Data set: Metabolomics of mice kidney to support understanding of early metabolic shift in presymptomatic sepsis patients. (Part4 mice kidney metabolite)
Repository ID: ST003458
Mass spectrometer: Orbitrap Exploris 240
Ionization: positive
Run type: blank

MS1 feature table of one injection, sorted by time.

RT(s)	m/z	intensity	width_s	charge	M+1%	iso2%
478	263.164	1.6e5	7	-	-	-
478	221.117	1.5e5	6	-	-	-
478	187.148	5.6e5	4	-	-	-
478	135.080	5.5e5	3	-	-	-
478	277.178	5.2e5	4	-	-	-
478	205.159	5.1e5	4	-	-	-
478	179.107	4.2e5	3	-	-	-
478	223.169	3.1e5	13	-	-	-
478	311.185	2.2e5	3	-	-	-
478	245.151	2.0e5	3	-	-	-
478	183.174	1.4e5	44	-	-	-
478	71.086	1.2e5	7	-	-	-
478	100.112	1.1e5	7	-	-	-
478	333.300	1.0e5	7	-	-	-
478	247.227	9.6e4	7	-	-	-
479	427.317	3.7e5	3	-	-	-
479	382.296	1.9e5	3	-	-	-
479	123.092	1.5e5	60	-	-	-
479	161.133	1.3e5	5	-	-	-
479	301.141	1.3e5	58	-	-	-
480	213.149	3.1e5	12	-	-	-
480	500.380	1.2e5	5	-	-	-
480	97.065	1.1e5	6	-	-	-
480	304.894	4.2e5	89	-	-	-
480	339.214	2.9e5	5	-	-	-
480	307.188	2.7e5	3	-	-	-
480	285.206	2.7e5	5	-	-	-
480	302.233	1.4e5	3	-	-	-
480	128.071	1.4e5	59	-	-	-
481	295.190	4.5e5	3	-	-	-
481	217.143	1.9e5	13	-	-	-
481	241.143	1.7e5	3	-	-	-
481	399.236	1.3e5	49	-	-	-
481	281.211	1.2e5	7	-	-	-
482	318.281	3.9e5	3	-	-	-
482	446.238	3.0e5	3	-	-	-
482	213.185	2.1e5	15	-	-	-
482	249.148	1.7e5	9	-	-	-
482	427.267	1.1e5	8	-	-	-
482	198.185	5.3e5	3	-	-	-
482	340.348	2.9e5	20	-	-	-
482	287.233	1.9e5	3	-	-	-
482	135.117	1.1e5	3	-	-	-
482	378.814	9.8e4	8	-	-	-
483	366.865	1.1e5	11	-	-	-
483	263.889	1.0e5	10	-	-	-
483	298.207	9.7e4	22	-	-	-
483	123.055	9.3e4	7	-	-	-
484	384.274	3.8e5	5	-	-	-
484	210.185	2.6e5	3	-	-	-
484	196.170	1.5e5	60	-	-	-
484	167.143	1.0e5	9	-	-	-
484	654.259	1.0e5	14	-	-	-
484	199.126	8.2e4	5	-	-	-
484	460.270	5.1e5	3	-	-	-
484	171.138	5.0e5	17	-	-	-
484	281.138	4.8e5	3	-	-	-
484	381.298	4.4e5	58	-	-	-
484	488.301	4.2e5	3	-	-	-
484	453.168	4.1e5	3	-	-	-
484	319.175	4.0e5	3	-	-	-
484	184.170	3.6e5	3	-	-	-
484	173.154	3.4e5	3	-	-	-
484	548.322	3.3e5	3	-	-	-
484	441.208	3.2e5	3	-	-	-
484	295.118	2.9e5	3	-	-	-
484	251.173	2.7e5	3	-	-	-
484	458.235	2.6e5	3	-	-	-
484	397.201	2.6e5	3	-	-	-
484	115.112	2.4e5	4	-	-	-
484	117.091	1.9e5	18	-	-	-
484	553.408	1.1e5	7	-	-	-
484	258.206	1.0e5	3	-	-	-
484	322.952	9.4e4	17	-	-	-
485	271.188	2.7e5	5	-	-	-
485	217.106	1.8e5	37	-	-	-
485	236.165	1.5e5	3	-	-	-
485	88.112	1.2e5	43	-	-	-
485	190.077	1.2e5	47	-	-	-
485	254.211	4.4e5	3	-	-	-
485	620.363	3.9e5	3	-	-	-
485	267.157	1.1e5	16	-	-	-
485	413.266	1.1e5	43	-	-	-
485	129.052	1.1e5	7	-	-	-
485	265.179	1.1e5	12	-	-	-
485	115.037	1.1e5	13	-	-	-
485	332.860	9.0e4	5	-	-	-
486	214.253	5.3e5	4	-	-	-
486	369.384	3.8e5	14	-	-	-
486	258.279	2.3e5	3	-	-	-
486	131.961	1.1e5	16	-	-	-
487	217.122	5.9e5	4	-	-	-
487	331.217	3.7e5	4	-	-	-
487	283.188	2.9e5	3	-	-	-
487	112.039	1.2e5	55	-	-	-
487	168.919	1.2e5	49	-	-	-
487	143.070	4.2e5	3	-	-	-
487	253.180	3.9e5	6	-	-	-
487	111.044	2.9e5	3	-	-	-
487	377.301	2.5e5	11	-	-	-
487	226.217	1.6e5	3	-	-	-
487	229.199	1.3e5	4	-	-	-
487	175.148	1.3e5	3	-	-	-
487	71.086	1.2e5	15	-	-	-
487	115.075	1.2e5	11	-	-	-
487	200.128	1.0e5	7	-	-	-
487	179.143	9.1e4	7	-	-	-
488	430.347	5.7e5	3	-	-	-
488	706.328	5.0e5	3	-	-	-
488	135.117	3.8e5	4	-	-	-
488	177.127	3.7e5	5	-	-	-
488	253.141	2.8e5	5	-	-	-
488	200.237	2.8e5	3	-	-	-
488	153.091	1.3e5	51	-	-	-
488	116.071	1.2e5	58	-	-	-
488	139.075	1.1e5	5	-	-	-
488	267.268	8.3e4	7	-	-	-
489	149.096	5.7e5	3	-	-	-
489	153.127	3.4e5	4	-	-	-
489	149.060	3.1e5	3	-	-	-
489	219.174	2.8e5	7	-	-	-
489	149.132	2.6e5	3	-	-	-
489	294.183	2.0e5	3	-	-	-
489	146.974	9.8e4	5	-	-	-
489	201.127	5.4e5	3	-	-	-
489	294.206	3.8e5	3	-	-	-
489	239.200	1.9e5	6	-	-	-
489	221.190	1.8e5	3	-	-	-
489	197.190	1.4e5	5	-	-	-
489	90.091	1.4e5	58	-	-	-
489	604.370	1.3e5	3	-	-	-
489	195.102	1.2e5	5	-	-	-
489	241.180	1.0e5	8	-	-	-
489	137.132	8.0e4	8	-	-	-
490	387.193	4.0e5	3	-	-	-
490	182.009	2.5e5	3	-	-	-
490	215.093	1.0e5	7	-	-	-
491	100.112	9.9e4	14	-	-	-
491	176.972	1.1e5	12	-	-	-
491	247.227	1.0e5	36	-	-	-
491	387.214	7.2e4	5	-	-	-
491	313.330	6.7e4	3	-	-	-
492	252.172	2.8e5	3	-	-	-
492	98.096	1.2e5	15	-	-	-
492	199.126	9.7e4	12	-	-	-
492	163.075	7.2e4	3	-	-	-
493	311.128	5.7e5	3	-	-	-
493	223.075	3.4e5	3	-	-	-
493	451.353	2.7e5	3	-	-	-
493	363.099	2.4e5	5	-	-	-
493	356.186	2.2e5	5	-	-	-
493	230.248	4.4e5	4	-	-	-
493	344.243	2.3e5	3	-	-	-
493	327.217	2.2e5	3	-	-	-
493	217.162	2.1e5	9	-	-	-
494	163.039	4.7e5	5	-	-	-
494	251.127	4.1e5	4	-	-	-
494	129.127	3.4e5	3	-	-	-
494	158.097	9.6e4	12	-	-	-
494	128.107	8.4e4	7	-	-	-
495	263.082	5.4e5	4	-	-	-
495	667.916	4.8e5	3	-	-	-
495	203.143	4.4e5	4	-	-	-
495	245.100	1.9e5	60	-	-	-
495	759.574	1.2e5	30	-	-	-
495	322.235	1.1e5	3	-	-	-
495	440.869	8.9e4	11	-	-	-
495	99.008	4.0e5	3	-	-	-
495	342.170	2.7e5	3	-	-	-
495	343.209	2.4e5	3	-	-	-
495	173.081	2.4e5	3	-	-	-
495	392.288	7.8e4	5	-	-	-
496	430.888	4.7e5	3	-	-	-
496	225.061	4.5e5	3	-	-	-
496	224.062	4.0e5	3	-	-	-
496	332.120	3.7e5	3	-	-	-
496	298.082	3.3e5	3	-	-	-
496	454.867	2.2e5	3	-	-	-
496	113.096	1.2e5	11	-	-	-
496	291.253	1.2e5	39	-	-	-
496	366.865	1.1e5	35	-	-	-
496	263.200	1.1e5	4	-	-	-
497	788.479	4.8e5	3	-	-	-
497	425.270	4.8e5	3	-	-	-
497	432.886	4.5e5	3	-	-	-
497	876.532	4.4e5	3	-	-	-
497	299.062	3.9e5	3	-	-	-
497	452.870	2.9e5	3	-	-	-
497	428.891	2.6e5	3	-	-	-
497	145.967	1.4e5	56	-	-	-
497	139.112	9.2e4	11	-	-	-
497	427.267	8.4e4	9	-	-	-
497	700.427	5.3e5	3	-	-	-
497	656.401	4.6e5	3	1	40	-
497	290.209	2.2e5	5	-	-	-
497	225.185	1.7e5	53	-	-	-
497	783.573	1.4e5	25	-	-	-
497	282.883	1.0e5	9	-	-	-
498	439.353	1.8e5	3	-	-	-
498	221.190	1.5e5	4	-	-	-
498	315.290	1.3e5	9	-	-	-
499	325.201	6.0e5	4	-	-	-
499	689.427	4.6e5	4	2	82	-
499	567.364	3.3e5	4	-	-	-
499	698.264	2.5e5	58	-	-	-
499	711.441	2.3e5	4	2	80	-
499	102.128	1.4e5	52	-	-	-
499	298.877	1.3e5	49	-	-	-
499	733.454	1.2e5	3	-	-	-
499	217.068	1.2e5	47	-	-	-
499	99.080	1.0e5	29	-	-	-
499	123.055	9.1e4	28	-	-	-
499	185.154	5.2e5	3	-	-	-
499	337.272	4.2e5	11	-	-	-
499	167.143	3.8e5	3	-	-	-
499	279.195	2.6e5	3	-	-	-
499	267.157	2.4e5	3	-	-	-
499	149.132	2.4e5	5	-	-	-
499	248.900	1.1e5	36	-	-	-
499	364.834	9.0e4	3	-	-	-
500	135.117	5.9e5	3	-	-	-
500	153.127	4.5e5	3	-	-	-
500	265.156	2.9e5	3	-	-	-
500	244.227	1.6e5	6	-	-	-
500	97.065	1.4e5	24	-	-	-
500	125.096	1.2e5	40	-	-	-
501	315.157	3.1e5	3	-	-	-
501	237.185	2.7e5	7	-	-	-
501	265.179	1.8e5	4	-	-	-
501	227.128	1.2e5	41	-	-	-
501	682.290	5.4e5	60	-	-	-
501	920.558	5.3e5	3	1	59	-
501	964.583	2.9e5	5	-	-	-
501	277.180	2.7e5	7	-	-	-
501	307.248	2.2e5	5	-	-	-
501	295.226	1.3e5	38	-	-	-
501	313.237	1.3e5	8	-	-	-
501	267.268	1.0e5	28	-	-	-
501	146.081	1.0e5	31	-	-	-
501	281.210	7.9e4	7	-	-	-
502	288.253	3.1e5	4	-	-	-
502	416.756	2.5e5	3	-	-	-
502	460.781	2.3e5	9	-	-	-
502	438.769	2.1e5	3	-	-	-
502	394.743	1.6e5	3	-	-	-
502	512.795	1.3e5	4	-	-	-
502	293.209	1.1e5	6	-	-	-
502	444.808	1.1e5	43	-	-	-
502	654.259	1.1e5	29	-	-	-
502	188.128	8.6e4	7	-	-	-
503	269.173	5.2e5	3	-	-	-
503	101.023	4.8e5	3	-	-	-
503	211.169	4.7e5	9	-	-	-
503	119.034	4.2e5	3	-	-	-
503	157.086	2.2e5	3	-	-	-
503	725.521	1.3e5	18	-	-	-
503	436.270	4.0e5	3	-	-	-
503	100.112	1.0e5	24	-	-	-
503	98.096	9.8e4	23	-	-	-
504	225.132	1.0e5	41	-	-	-
504	289.180	9.3e4	6	-	-	-
505	367.257	3.8e5	3	-	-	-
505	427.267	8.5e4	22	-	-	-
505	70.065	8.4e4	24	-	-	-
505	89.085	7.7e4	5	-	-	-
505	296.222	2.9e5	3	-	-	-
505	86.060	2.2e5	5	-	-	-
505	683.294	1.8e5	57	-	-	-
505	216.196	1.6e5	3	-	-	-
505	104.071	1.0e5	5	-	-	-
505	233.153	8.6e4	3	-	-	-
505	221.190	7.3e4	3	-	-	-
506	183.102	4.6e5	5	-	-	-
506	256.191	4.1e5	3	-	-	-
506	135.080	3.9e5	4	-	-	-
506	330.227	3.4e5	3	-	-	-
506	165.091	2.0e5	5	-	-	-
506	84.044	8.3e4	22	-	-	-
506	368.301	4.4e5	3	-	-	-
506	265.180	2.6e5	5	-	-	-
506	315.157	2.0e5	3	-	-	-
506	211.206	1.0e5	7	-	-	-
506	72.044	8.1e4	20	-	-	-
507	450.771	1.8e5	7	2	64	-
507	263.889	1.1e5	22	-	-	-
507	99.044	8.3e4	22	-	-	-
507	281.912	7.4e4	7	-	-	-
508	289.194	2.5e5	3	-	-	-
508	83.060	1.4e5	51	-	-	-
508	255.158	8.5e4	21	-	-	-
508	127.112	7.7e4	6	-	-	-
508	520.333	7.3e4	7	-	-	-
508	165.055	3.9e5	4	-	-	-
508	253.143	3.3e5	4	-	-	-
508	197.081	2.4e5	3	-	-	-
508	307.248	2.3e5	4	-	-	-
508	347.162	1.6e5	3	-	-	-
508	235.133	1.2e5	3	-	-	-
508	163.148	1.1e5	12	-	-	-
508	287.269	7.1e4	10	-	-	-
509	316.284	1.4e5	3	-	-	-
509	273.185	8.1e4	8	-	-	-
509	113.096	7.5e4	22	-	-	-
509	265.216	7.3e4	11	-	-	-
510	186.185	3.6e5	3	-	-	-
510	293.175	1.7e5	5	-	-	-
510	311.127	1.0e5	3	-	-	-
510	217.159	8.9e4	4	-	-	-
510	341.305	8.3e4	8	-	-	-
510	283.226	7.8e4	12	-	-	-
510	144.065	7.5e4	13	-	-	-
510	193.122	6.8e4	15	-	-	-
510	263.222	5.2e5	4	-	-	-
510	207.159	7.1e4	7	-	-	-
511	294.206	3.8e5	4	-	-	-
511	320.243	3.6e5	7	-	-	-
511	315.135	3.4e5	4	-	-	-
511	793.594	1.6e5	35	-	-	-
511	103.075	1.0e5	9	-	-	-
511	97.101	9.9e4	11	-	-	-
511	193.143	9.0e4	8	-	-	-
511	287.199	8.9e4	3	-	-	-
511	316.321	8.7e4	4	-	-	-
511	98.079	7.3e4	6	-	-	-
512	230.211	4.1e5	5	-	-	-
512	313.237	1.6e5	5	-	-	-
512	335.220	1.3e5	4	-	-	-
512	507.793	1.0e5	6	-	-	-
512	533.395	9.5e4	3	-	-	-
512	215.164	8.9e4	6	-	-	-
512	309.242	8.6e4	6	-	-	-
512	319.225	6.8e4	4	-	-	-
512	237.148	6.2e4	5	-	-	-
512	367.246	2.0e5	4	-	-	-
512	327.253	1.9e5	5	-	-	-
512	399.272	1.1e5	3	-	-	-
512	252.194	1.0e5	3	-	-	-
512	241.180	8.1e4	5	-	-	-
512	211.206	7.9e4	7	-	-	-
512	267.158	7.0e4	3	-	-	-
513	253.214	2.5e5	8	-	-	-
513	594.396	2.1e5	3	-	-	-
513	382.295	1.6e5	3	-	-	-
513	395.364	1.3e5	3	-	-	-
513	600.698	7.2e4	11	-	-	-
513	109.065	6.6e4	7	-	-	-
513	215.126	6.5e4	7	-	-	-
514	219.195	1.2e5	3	-	-	-
514	603.370	9.8e4	4	-	-	-
514	158.096	8.9e4	18	-	-	-
514	281.173	1.1e5	5	-	-	-
514	293.210	7.7e4	7	-	-	-
515	241.216	2.0e5	15	-	-	-
515	288.253	8.6e4	7	-	-	-
515	581.356	8.5e4	3	-	-	-
515	89.085	6.8e4	14	-	-	-
515	230.183	6.6e4	3	-	-	-
516	353.266	3.2e5	68	-	-	-
516	703.508	1.4e5	21	2	71	-
516	199.126	1.0e5	23	-	-	-
516	285.242	1.0e5	23	-	-	-
516	263.200	9.8e4	10	-	-	-
516	537.330	8.9e4	3	-	-	-
516	96.044	7.6e4	20	-	-	-
516	365.303	5.9e4	5	-	-	-
516	559.343	9.6e4	3	-	-	-
516	512.795	9.1e4	6	-	-	-
516	246.862	7.3e4	20	-	-	-
517	336.931	1.9e5	59	-	-	-
517	424.363	7.5e4	5	-	-	-
517	89.071	7.2e4	21	-	-	-
517	282.204	6.3e4	3	-	-	-
518	279.195	1.1e5	11	-	-	-
518	499.315	7.0e4	6	-	-	-
518	294.920	5.3e5	4	-	-	-
518	470.812	4.3e5	5	-	-	-
518	507.793	2.0e5	5	-	-	-
518	247.167	1.8e5	5	-	-	-
518	332.331	1.6e5	3	-	-	-
518	130.086	1.2e5	52	-	-	-
518	175.090	8.4e4	20	-	-	-
519	255.122	1.3e5	5	-	-	-
519	426.319	1.2e5	3	-	-	-
519	341.244	6.8e4	3	-	-	-
520	87.044	5.9e5	4	-	-	-
520	101.060	3.3e5	5	-	-	-
520	425.775	1.8e5	10	2	62	-
520	337.246	1.4e5	6	-	-	-
520	323.222	1.4e5	3	-	-	-
520	437.194	1.4e5	4	-	-	-
520	281.138	1.3e5	4	-	-	-
520	233.190	1.1e5	8	-	-	-
520	327.253	8.3e4	3	-	-	-
520	434.853	6.7e4	12	-	-	-
520	167.091	2.2e5	60	-	-	-
520	316.321	1.9e5	3	-	-	-
520	255.232	1.7e5	60	-	-	-
520	149.961	1.3e5	22	-	-	-
520	211.133	1.2e5	35	-	-	-
520	378.813	1.0e5	41	-	-	-
